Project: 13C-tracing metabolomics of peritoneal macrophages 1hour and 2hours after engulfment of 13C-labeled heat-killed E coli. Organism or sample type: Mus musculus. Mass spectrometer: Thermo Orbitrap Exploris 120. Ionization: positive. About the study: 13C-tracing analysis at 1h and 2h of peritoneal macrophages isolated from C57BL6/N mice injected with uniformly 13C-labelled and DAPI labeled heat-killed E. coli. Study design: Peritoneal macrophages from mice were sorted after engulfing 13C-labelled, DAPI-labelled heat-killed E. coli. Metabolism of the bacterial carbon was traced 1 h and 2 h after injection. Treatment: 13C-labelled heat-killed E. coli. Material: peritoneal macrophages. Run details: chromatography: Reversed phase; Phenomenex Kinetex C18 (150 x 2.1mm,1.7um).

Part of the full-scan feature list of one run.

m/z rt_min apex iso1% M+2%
133.105 0.70 4.8e5 - -
316.077 0.70 2.2e5 - -
102.055 0.70 1.6e5 - -
251.037 0.70 1.0e5 - -
471.024 0.70 1.0e5 - -
217.082 0.70 9.9e4 - -
114.055 0.70 9.6e4 - -
140.011 0.70 8.8e4 - -
78.770 0.70 8.7e4 - -
274.092 0.70 7.5e4 - -
192.050 0.70 7.3e4 - -
116.995 0.70 6.5e4 - -
308.096 0.71 2.4e5 - -
153.139 0.71 1.3e5 - -
561.083 0.71 1.3e5 - -
255.232 0.71 1.1e5 - -
127.025 0.71 7.6e4 - -
161.064 0.71 6.3e4 - -
381.986 0.71 2.8e5 - -
249.108 0.71 1.2e5 - -
327.112 0.71 1.2e5 - -
383.983 0.71 9.8e4 - -
171.138 0.71 7.3e4 - -
663.128 0.71 6.8e4 - -
493.063 0.71 6.2e4 - -
263.087 0.71 6.2e4 - -
392.985 0.71 5.9e4 - -
90.526 0.71 6.6e5 - -
177.958 0.71 1.0e5 - -
607.171 0.71 6.3e4 - -
187.000 0.72 9.5e5 - -
560.079 0.72 7.7e5 - -
443.986 0.72 4.8e5 - -
310.113 0.72 1.2e5 - -
83.060 0.72 7.5e4 - -
390.988 0.72 7.3e4 - -
101.060 0.72 6.7e4 - -
656.157 0.72 6.5e4 - -
362.985 0.72 6.4e4 - -
159.113 0.72 5.7e4 - -
160.060 0.72 8.8e5 - -
600.182 0.72 2.7e5 29 -
641.146 0.72 1.3e5 - -
195.968 0.72 1.3e5 - -
140.995 0.72 9.2e4 - -
174.957 0.72 8.9e4 - -
308.079 0.72 7.1e4 - -
504.134 0.72 6.0e4 - -
347.012 0.73 3.7e5 24 -
73.275 0.73 3.3e5 - -
176.055 0.73 2.5e5 - -
355.011 0.73 2.2e5 - -
119.086 0.73 2.1e5 - -
218.984 0.73 1.0e5 - -
74.096 0.73 8.6e4 - -
176.111 0.73 7.4e4 - -
654.097 0.73 6.4e4 - -
310.087 0.73 6.0e5 11 -
247.092 0.73 4.2e5 14 -
279.093 0.73 2.7e5 - -
187.071 0.73 1.9e5 - -
88.076 0.73 8.3e4 - -
350.015 0.73 6.7e4 - -
78.770 0.73 6.3e4 - -
356.155 0.74 1.5e5 - -
242.087 0.74 1.1e5 - -
236.957 0.74 1.1e5 - -
138.049 0.74 8.8e4 - -
308.103 0.74 7.7e4 - -
176.037 0.74 7.4e4 - -
291.082 0.74 7.1e4 - -
623.136 0.74 6.2e4 - -
227.201 0.74 6.1e4 - -
235.092 0.74 1.2e6 10 -
133.032 0.74 9.8e5 - -
349.018 0.74 3.8e5 16 38
158.037 0.74 2.5e5 - -
317.056 0.74 2.4e5 - -
653.093 0.74 1.6e5 - -
189.039 0.74 1.5e5 - -
170.096 0.74 1.2e5 - -
429.022 0.74 1.1e5 - -
148.023 0.74 1.0e5 - -
224.076 0.74 9.4e4 - -
119.001 0.74 8.6e4 - -
158.045 0.74 7.0e4 - -
495.061 0.74 6.9e4 - -
83.086 0.74 5.9e4 - -
251.106 0.74 5.8e4 - -
175.031 0.75 4.6e5 13 -
104.053 0.75 4.5e5 - -
72.081 0.75 4.4e5 - -
428.037 0.75 3.8e5 - -
344.014 0.75 2.6e5 - -
168.983 0.75 1.8e5 - -
343.211 0.75 1.4e5 - -
113.017 0.75 8.5e4 - -
288.004 0.75 7.0e4 - -
130.008 0.75 6.6e4 - -
120.081 0.75 6.0e4 - -
